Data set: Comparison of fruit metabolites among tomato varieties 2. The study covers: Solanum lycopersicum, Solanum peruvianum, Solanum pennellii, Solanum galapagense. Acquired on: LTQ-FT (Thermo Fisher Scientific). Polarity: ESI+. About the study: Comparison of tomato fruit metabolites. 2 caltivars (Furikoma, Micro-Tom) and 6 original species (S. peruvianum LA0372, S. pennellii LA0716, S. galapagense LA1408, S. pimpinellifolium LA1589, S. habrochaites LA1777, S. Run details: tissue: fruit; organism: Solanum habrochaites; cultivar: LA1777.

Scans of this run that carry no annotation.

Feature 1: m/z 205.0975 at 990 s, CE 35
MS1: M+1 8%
188.0647|100

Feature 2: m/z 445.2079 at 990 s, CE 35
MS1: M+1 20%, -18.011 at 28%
426.9872|100 435.8188|43 399.1294|38 410.1216|22 427.9782|21 283.3329|20 409.2979|20 396.4228|18 436.7654|17 417.2944|17
262.2716|17 364.2748|15 244.1520|14 385.3525|13 369.9945|12 423.3965|11 341.3732|11 425.1781|10 354.7285|10 422.5047|8
413.4156|7 237.0914|7

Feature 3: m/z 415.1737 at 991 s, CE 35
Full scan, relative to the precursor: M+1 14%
253.0818|100 405.9890|46 407.0852|36 253.9935|23 318.7583|22 369.1217|22 396.8293|21 397.4384|20 365.7430|18 155.0909|16
387.2353|14 232.8517|11 326.9984|11 347.0304|10 384.7773|9 392.9632|9 366.9698|8 348.0631|8 304.2639|7 383.3451|7
188.2347|6 145.1779|6

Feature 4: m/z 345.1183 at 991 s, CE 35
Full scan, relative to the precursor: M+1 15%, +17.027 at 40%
336.0451|100 336.7862|24 327.2515|19 315.2879|4 214.2206|4 309.1683|4 330.1600|3 330.7959|3 323.9122|2 284.9664|2
213.2292|2 277.2384|2

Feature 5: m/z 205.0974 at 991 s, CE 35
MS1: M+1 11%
188.0652|100

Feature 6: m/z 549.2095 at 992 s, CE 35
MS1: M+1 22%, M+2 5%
205.1053|100 531.0239|60 188.1767|50 387.2789|23 539.9934|12 532.9846|8 530.3004|7 349.0472|4 488.9041|4 484.1943|4
196.2264|4 459.3224|3 536.3058|3 457.7514|3 357.2111|3 475.3306|3 467.9858|3 513.0638|2 516.6921|2 386.0430|2
403.2105|2 487.2585|2

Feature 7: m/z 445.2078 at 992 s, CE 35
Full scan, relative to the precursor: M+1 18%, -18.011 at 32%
436.0900|100 348.7200|66 427.0659|57 399.0683|52 363.3587|37 356.9966|35 409.0959|26 396.6912|22 373.7226|22 299.0332|22
397.7144|20 423.4913|19 431.2357|19 380.8769|17 163.0460|17 283.1287|13 257.0275|13 338.8298|13 273.2806|13 296.1090|12
395.8722|12 243.2267|12

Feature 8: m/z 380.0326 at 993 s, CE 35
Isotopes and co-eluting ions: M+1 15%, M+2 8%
311.9647|100

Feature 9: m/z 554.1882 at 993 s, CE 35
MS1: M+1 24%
536.2118|100 518.2188|29 344.0825|26 182.0781|13 362.1610|13 508.2592|10 200.0895|7 490.1432|5 449.0713|5 380.2000|3
184.1221|3

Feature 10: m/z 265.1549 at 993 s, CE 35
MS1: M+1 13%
248.1127|100 177.1109|61 206.1453|17 114.1169|11 256.2181|9 246.9923|6 152.1724|6

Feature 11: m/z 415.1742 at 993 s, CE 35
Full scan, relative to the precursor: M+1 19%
253.0345|100 397.4175|53 369.0722|48 396.6984|48 398.2835|40 392.0298|35 407.4920|35 406.4507|34 383.1488|32 333.8153|26
324.8336|25 326.9218|23 393.1359|22 386.6982|20 377.9547|20 366.1759|19 395.8518|16 254.2863|15 362.3258|12 355.1857|12
240.1273|12 335.2260|11

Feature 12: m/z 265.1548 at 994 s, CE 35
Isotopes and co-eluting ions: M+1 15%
248.1084|100 177.1110|69 206.1182|20 114.1189|12 152.1503|7 256.1668|5 246.9902|2

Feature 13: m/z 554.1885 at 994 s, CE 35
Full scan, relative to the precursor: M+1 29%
536.1747|100 518.2015|33 344.1131|30 182.0867|15 362.1171|11 508.2756|11 200.1165|7 449.1281|6 490.2081|5 184.0080|3
232.9845|3 163.1566|3 337.0764|2 380.3351|2

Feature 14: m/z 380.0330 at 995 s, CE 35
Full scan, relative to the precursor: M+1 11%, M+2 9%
311.9435|100

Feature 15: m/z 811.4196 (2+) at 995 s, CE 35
736.9589|100 680.2459|38 788.5377|15 1165.5470|14 666.3734|12 680.9805|10 722.8155|9 1222.5082|8 793.6685|7 1164.5751|6
1066.5020|6 1166.5391|5 1065.5370|4 802.2087|4 995.3342|4 308.2404|3 727.7073|3 728.4609|3 1221.4819|3 723.5729|3
1223.5908|2

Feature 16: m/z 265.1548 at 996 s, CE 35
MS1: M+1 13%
248.1792|100 177.0767|63 206.2290|19 114.1369|11 115.1420|7 152.1604|7 89.0692|3

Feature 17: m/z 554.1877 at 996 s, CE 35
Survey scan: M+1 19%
536.1165|100 518.2157|30 344.1464|27 182.0973|14 362.1168|13 508.1945|10 200.1432|7 449.0840|5 490.2453|5 380.1002|3
163.0500|3 457.6915|2

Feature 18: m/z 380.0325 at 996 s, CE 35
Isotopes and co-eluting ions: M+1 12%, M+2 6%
311.9384|100

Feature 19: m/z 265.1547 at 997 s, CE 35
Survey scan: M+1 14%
248.1641|100 177.0524|65 206.1888|17 114.0895|12 115.0964|7 152.1478|6 98.0510|3

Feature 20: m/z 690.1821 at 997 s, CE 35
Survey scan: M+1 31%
423.0198|100 294.0206|75 498.0459|75 615.1895|24 369.1705|14 561.0779|12 274.2207|11 231.0638|9 327.1259|8 672.2916|8
225.0350|8 434.7897|7 223.0849|7 211.0838|7 480.3086|7 453.1207|4 265.9767|3 199.1239|3 671.2829|3 378.0673|3
452.4937|2 256.0302|2

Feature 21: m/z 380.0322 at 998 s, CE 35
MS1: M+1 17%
311.9414|100

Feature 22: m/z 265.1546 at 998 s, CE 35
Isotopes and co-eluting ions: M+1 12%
248.1744|100 177.0737|66 206.2200|20 114.1057|11 115.1013|8 152.1206|7

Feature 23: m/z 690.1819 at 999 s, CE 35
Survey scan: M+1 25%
423.0214|100 293.9821|73 497.9847|68 615.1235|25 369.0264|13 561.0482|12 327.1751|10 211.1851|10 274.1610|9 231.1356|9
225.1413|7 434.8437|7 672.0380|6 223.0212|5 480.2190|5 266.1350|5 618.2990|4 452.9712|3 199.1911|3 395.0474|3
209.1375|2

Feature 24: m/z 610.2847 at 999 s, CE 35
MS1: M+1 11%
398.2781|100 449.2401|91 397.3494|51 448.2665|48 578.1951|41 195.0668|15 366.2887|13 369.1923|12 437.3087|10 236.1827|8
196.1287|7 436.2873|6 365.2388|5 368.2204|5 593.1614|5 592.1904|4 237.2278|3 435.2788|3 337.3308|3 381.3480|2
561.2469|2 224.0590|2

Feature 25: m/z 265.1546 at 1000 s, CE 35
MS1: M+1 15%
248.1371|100 177.1051|60 206.1343|17 114.1435|10 152.0741|6 256.2631|2

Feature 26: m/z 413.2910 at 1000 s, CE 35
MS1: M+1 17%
163.1445|100 395.2753|23 403.7265|16 237.2390|14 377.1053|13 207.1180|12 396.2361|10 381.1666|10 382.1441|9 331.9984|8
145.0744|7 305.1213|6 345.1867|5 325.2457|5 353.3962|4 315.3615|4 323.1365|4 215.0787|4 396.8383|3 359.0759|3
335.3095|3 238.8324|3

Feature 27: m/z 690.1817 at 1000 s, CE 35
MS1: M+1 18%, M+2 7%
423.0847|100 498.1505|81 294.1127|73 615.1175|27 561.0738|14 369.0604|14 231.1707|10 327.1182|10 274.1309|9 434.9028|8
223.1529|8 211.1365|7 225.0503|7 672.2695|6 480.1253|5 671.4633|5 452.9144|5 395.1105|4 266.0806|4 618.2520|3
661.3980|3 458.0649|3

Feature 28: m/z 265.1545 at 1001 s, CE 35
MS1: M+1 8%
248.1178|100 177.1276|63 206.1431|20 114.1161|12 152.1532|7 256.1209|4

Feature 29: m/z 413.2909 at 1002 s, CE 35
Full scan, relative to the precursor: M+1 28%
163.0933|100 395.1657|33 316.7952|24 403.8211|18 315.6818|13 344.2668|8 382.2114|8 295.8396|7 344.9787|7 331.7054|6
377.2255|6 325.1075|5 349.4239|5 237.2487|4 398.9297|4 343.3759|4 371.9762|4 207.2294|4 285.2972|4 307.0953|3
251.3105|3 321.3219|3

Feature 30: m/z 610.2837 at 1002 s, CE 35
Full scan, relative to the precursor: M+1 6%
398.2321|100 449.2335|92 397.2560|51 448.2513|48 578.2669|35 437.2299|13 195.0779|13 366.2355|13 369.1012|11 436.2279|8
365.2069|8 236.1467|7 368.1567|6 196.1483|6 237.1834|5 593.2620|4 592.2057|4 577.3317|3 337.2307|3 354.2047|3
224.1617|2 174.0590|2
